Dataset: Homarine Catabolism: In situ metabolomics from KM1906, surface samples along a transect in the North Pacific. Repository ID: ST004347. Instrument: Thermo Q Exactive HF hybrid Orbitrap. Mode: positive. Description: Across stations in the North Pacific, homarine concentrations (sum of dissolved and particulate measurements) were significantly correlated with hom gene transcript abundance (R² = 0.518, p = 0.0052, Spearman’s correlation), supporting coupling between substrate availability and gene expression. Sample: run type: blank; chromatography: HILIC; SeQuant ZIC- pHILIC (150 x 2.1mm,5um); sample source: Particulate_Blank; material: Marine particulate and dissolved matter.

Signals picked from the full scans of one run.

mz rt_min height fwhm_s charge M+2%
527.556 10.86 1.6e5 24 - -
654.073 10.86 1.5e5 76 - -
713.068 10.87 2.1e7 79 1 79
711.071 10.87 1.7e7 79 1 -
717.062 10.87 9.2e6 79 - -
709.074 10.87 8.5e6 79 1 -
338.050 10.87 3.4e6 83 - -
499.058 10.87 3.1e6 82 - -
553.059 10.87 2.4e6 62 - -
497.060 10.87 2.4e6 79 - -
448.051 10.87 2.0e6 82 - -
336.053 10.87 1.7e6 82 - -
393.051 10.87 1.3e6 79 - -
607.061 10.87 1.3e6 63 - -
721.056 10.87 1.3e6 78 - -
550.064 10.87 1.1e6 62 - -
442.060 10.87 1.0e6 82 - -
606.062 10.87 8.3e5 42 - -
450.048 10.87 8.2e5 79 - -
662.062 10.87 7.1e5 79 1 -
389.057 10.87 6.0e5 77 - -
419.552 10.87 5.7e5 50 - -
447.052 10.87 5.5e5 51 - -
713.567 10.87 3.5e5 27 - -
549.065 10.87 3.3e5 45 - -
392.052 10.87 3.1e5 62 - -
711.570 10.87 2.5e5 19 - -
740.568 10.87 2.1e5 14 - -
666.055 10.87 1.8e5 38 - -
367.548 10.87 1.6e5 43 - -
390.055 10.87 1.6e5 14 - -
601.070 10.87 1.6e5 56 - -
707.077 10.89 1.9e6 82 - -
177.044 10.89 1.4e6 83 - -
555.056 10.89 1.3e6 63 - -
605.064 10.89 1.2e6 69 - -
556.055 10.89 8.9e5 69 1 -
495.063 10.89 8.2e5 82 1 -
287.044 10.89 8.0e5 78 - -
609.058 10.89 7.5e5 55 - -
417.555 10.89 4.3e5 54 - -
344.042 10.89 3.0e5 82 - -
472.556 10.89 2.8e5 49 - -
500.055 10.89 2.7e5 41 - -
553.559 10.89 2.7e5 49 - -
449.049 10.89 2.5e5 22 - -
555.556 10.89 1.5e5 19 - -
603.067 10.90 6.1e5 64 - -
142.007 10.90 1.8e5 30 - -
548.067 10.90 1.7e5 16 - -
761.027 10.90 1.6e5 14 - -
660.064 10.92 1.1e6 79 - -
720.057 10.92 3.3e5 67 - -
155.981 10.93 1.6e5 32 - -
166.957 10.96 4.1e5 34 - -
269.125 10.96 3.6e5 9 - -
207.984 10.96 3.1e5 33 - -
115.123 10.96 2.5e5 10 - -
205.987 10.96 2.4e5 33 - -
170.010 10.96 1.5e5 25 - -
164.960 10.98 3.7e5 46 - -
195.010 10.98 3.4e5 46 - -
183.984 10.98 2.3e5 14 1 37
104.108 10.99 8.6e5 6 1 -
168.954 10.99 1.9e5 25 - -
181.987 10.99 1.6e5 32 - -
196.007 11.01 2.4e6 55 1 24
156.984 11.01 1.9e5 14 - -
103.051 11.01 1.8e5 29 - -
152.983 11.02 2.1e6 47 1 81
156.978 11.02 4.0e5 41 - -
95.044 11.02 3.9e5 95 - -
194.010 11.04 2.9e6 56 - -
170.994 11.04 6.5e5 49 1 82
101.108 11.04 2.7e5 14 - -
60.058 11.04 1.6e5 45 - -
289.930 11.05 7.2e5 8 1 70
287.933 11.05 4.5e5 9 1 -
265.930 11.05 1.4e5 6 - -
141.007 11.07 2.8e6 8 1 43
159.017 11.07 8.5e5 7 1 44
183.034 11.07 4.4e5 10 - -
142.007 11.07 3.2e5 8 - -
99.980 11.07 3.1e5 7 - -
130.047 11.07 2.0e5 9 - -
186.028 11.07 1.8e5 11 - -
117.991 11.07 1.7e5 8 - -
182.033 11.08 4.8e6 10 1 45
93.074 11.08 1.3e6 5 - -
198.997 11.08 6.3e5 5 1 61
257.990 11.08 2.5e5 5 - -
259.987 11.08 2.2e5 5 - -
242.987 11.08 1.5e5 5 - -
73.077 11.10 1.7e5 10 - -
240.023 11.12 4.7e5 21 1 38
197.097 11.12 1.7e5 7 - -
123.041 11.13 3.3e7 175 1 15
164.067 11.13 1.6e7 175 - -
141.051 11.13 5.5e6 175 1 15
124.041 11.13 4.2e6 175 1 -
